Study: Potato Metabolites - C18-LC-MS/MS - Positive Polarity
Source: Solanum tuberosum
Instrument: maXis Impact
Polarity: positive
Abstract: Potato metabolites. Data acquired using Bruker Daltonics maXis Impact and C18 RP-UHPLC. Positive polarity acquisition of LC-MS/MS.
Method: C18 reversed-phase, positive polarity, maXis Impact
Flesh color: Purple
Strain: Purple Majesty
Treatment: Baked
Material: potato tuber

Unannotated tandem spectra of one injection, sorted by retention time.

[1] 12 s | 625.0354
<peaks>
393.9703, 59
413.9753, 33
455.9844, 33
475.9932, 48
477.9885, 67
540.0046, 185
541.0089, 49
558.0159, 52
622.0284, 999
623.0305, 409
</peaks>

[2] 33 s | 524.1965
<peaks>
119.0487, 92
123.0445, 159
136.0752, 665
137.0781, 36
147.0422, 129
165.0545, 951
166.0559, 110
167.0579, 50
182.0810, 999
183.0823, 102
</peaks>

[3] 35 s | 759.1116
<peaks>
121.0645, 282
122.0685, 31
138.0911, 157
139.0926, 30
330.0585, 30
540.0027, 30
558.0175, 19
622.0276, 999
623.0310, 182
624.0298, 27
</peaks>

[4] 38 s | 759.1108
<peaks>
121.0656, 247
122.0691, 62
136.0618, 56
138.0905, 88
533.0870, 33
540.0024, 52
541.0321, 27
622.0263, 999
623.0351, 167
624.0369, 42
</peaks>

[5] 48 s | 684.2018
<peaks>
152.0557, 369
160.0751, 519
177.1020, 131
322.1269, 284
323.1293, 92
339.1581, 273
340.1587, 125
346.0530, 140
622.0308, 999
623.0265, 200
</peaks>

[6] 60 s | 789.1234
<peaks>
119.0473, 28
151.0752, 848
152.0789, 93
153.0793, 11
168.1014, 219
169.1047, 33
540.0033, 25
622.0276, 999
623.0303, 132
624.0362, 24
</peaks>

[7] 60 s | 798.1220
<peaks>
132.0799, 16
152.0541, 32
160.0756, 999
160.1203, 25
161.0783, 117
162.0802, 14
177.1021, 214
178.1031, 37
622.0263, 209
623.0284, 27
</peaks>

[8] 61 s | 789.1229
<peaks>
151.0752, 670
152.0582, 56
152.0774, 79
168.1010, 271
169.1042, 28
284.0931, 25
504.2709, 27
622.0280, 999
623.0284, 106
624.0302, 43
</peaks>

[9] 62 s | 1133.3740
<peaks>
152.0568, 628
153.0585, 58
284.0986, 999
285.1018, 124
286.1057, 11
567.1904, 92
568.1896, 30
</peaks>

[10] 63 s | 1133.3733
<peaks>
135.0309, 37
152.0562, 698
153.0570, 55
284.0983, 999
285.1019, 62
286.1047, 57
286.7912, 17
322.0526, 21
567.1892, 106
568.1932, 37
</peaks>

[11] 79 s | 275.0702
<peaks>
84.0844, 22
86.1001, 21
94.0387, 55
95.0234, 118
97.0286, 146
97.0571, 26
111.9868, 22
112.0509, 999
112.0813, 22
113.0533, 109
</peaks>

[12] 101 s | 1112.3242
<peaks>
167.0344, 999
169.0503, 109
179.0459, 163
295.0776, 123
308.0903, 569
313.0914, 137
329.0863, 93
335.0771, 342
444.0976, 121
454.1455, 123
</peaks>

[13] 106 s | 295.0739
<peaks>
95.0239, 104
97.0294, 166
110.0342, 69
112.0505, 815
113.0546, 60
120.0812, 39
135.0299, 315
152.0570, 999
153.0560, 75
166.0681, 39
</peaks>

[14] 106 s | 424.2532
<peaks>
84.0836, 190
112.0507, 458
129.1026, 999
152.0558, 346
170.0524, 212
183.1508, 242
186.0926, 230
186.1209, 205
189.0874, 179
216.1272, 214
</peaks>

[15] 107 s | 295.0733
<peaks>
94.0382, 55
95.0254, 163
97.0289, 155
110.0337, 87
112.0506, 803
113.0532, 83
120.0771, 59
135.0294, 302
152.0560, 999
153.0573, 141
</peaks>

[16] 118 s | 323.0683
<peaks>
84.0798, 134
87.0487, 84
107.0487, 93
112.0466, 111
119.0385, 171
120.0462, 81
120.0780, 89
126.0666, 91
136.0614, 999
137.0616, 95
</peaks>

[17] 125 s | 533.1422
<peaks>
116.0168, 63
139.0448, 71
144.0092, 128
148.0623, 60
162.0218, 356
163.0379, 999
164.0430, 140
179.0479, 359
181.0427, 60
298.0556, 52
</peaks>

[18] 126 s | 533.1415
<peaks>
116.0171, 136
117.0322, 67
139.0382, 115
144.0107, 235
145.0280, 79
162.0227, 647
163.0382, 999
164.0417, 207
179.0486, 834
180.0539, 160
</peaks>

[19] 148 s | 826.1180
<peaks>
146.0612, 25
159.0910, 14
188.0704, 430
189.0739, 47
205.0966, 176
206.0986, 20
540.0057, 20
622.0277, 999
623.0297, 138
624.0320, 20
</peaks>

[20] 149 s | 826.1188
<peaks>
146.0591, 33
188.0704, 385
189.0734, 40
205.0973, 179
206.0992, 20
540.0067, 20
622.0287, 999
623.0299, 147
624.0300, 24
</peaks>

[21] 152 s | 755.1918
<peaks>
97.0294, 78
132.0800, 38
146.0609, 107
188.0704, 999
189.0729, 112
205.0957, 318
206.0991, 73
227.0657, 89
245.0755, 53
622.0273, 48
</peaks>

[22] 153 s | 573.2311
<peaks>
118.0637, 81
146.0578, 245
159.0940, 111
188.0693, 999
189.0737, 142
202.0969, 70
205.0958, 351
206.0980, 80
213.1231, 91
216.9982, 70
</peaks>

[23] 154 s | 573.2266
<peaks>
129.0999, 61
142.0654, 92
146.0595, 110
188.0695, 999
189.0756, 88
205.0961, 161
243.0532, 65
365.0422, 69
502.4303, 63
506.0334, 62
</peaks>

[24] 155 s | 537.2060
<peaks>
130.0664, 62
132.0818, 56
142.0695, 49
146.0598, 208
188.0695, 999
189.0728, 189
190.0832, 51
205.0951, 206
243.0470, 60
262.0665, 46
</peaks>

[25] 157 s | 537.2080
<peaks>
144.0811, 76
146.0600, 134
146.0858, 37
159.0894, 39
188.0706, 999
189.0709, 122
205.0969, 183
206.1003, 34
261.0508, 72
447.1190, 43
</peaks>

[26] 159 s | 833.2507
<peaks>
146.0617, 89
159.0890, 48
188.0701, 882
189.0770, 216
205.0963, 999
206.1017, 181
207.1061, 88
447.1361, 56
472.0622, 49
503.1658, 52
</peaks>

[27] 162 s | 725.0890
<peaks>
87.0462, 84
104.0709, 445
188.0682, 92
205.0973, 165
217.0820, 88
227.0795, 115
435.0808, 93
622.0282, 999
623.0355, 128
624.0701, 103
</peaks>

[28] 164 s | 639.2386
<peaks>
146.0600, 106
188.0699, 999
189.0738, 82
205.0979, 271
206.0997, 130
213.0969, 79
223.0709, 65
446.0486, 79
463.1277, 122
521.0511, 66
</peaks>

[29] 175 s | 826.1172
<peaks>
188.0704, 360
189.0937, 99
203.0540, 262
205.0971, 258
236.9987, 79
437.2404, 96
622.0272, 999
623.0300, 88
624.0450, 119
644.0242, 100
</peaks>

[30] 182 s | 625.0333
<peaks>
393.9702, 47
413.9756, 34
455.9875, 47
475.9935, 52
477.9881, 73
540.0056, 163
541.0071, 41
558.0159, 74
622.0281, 999
623.0306, 368
</peaks>
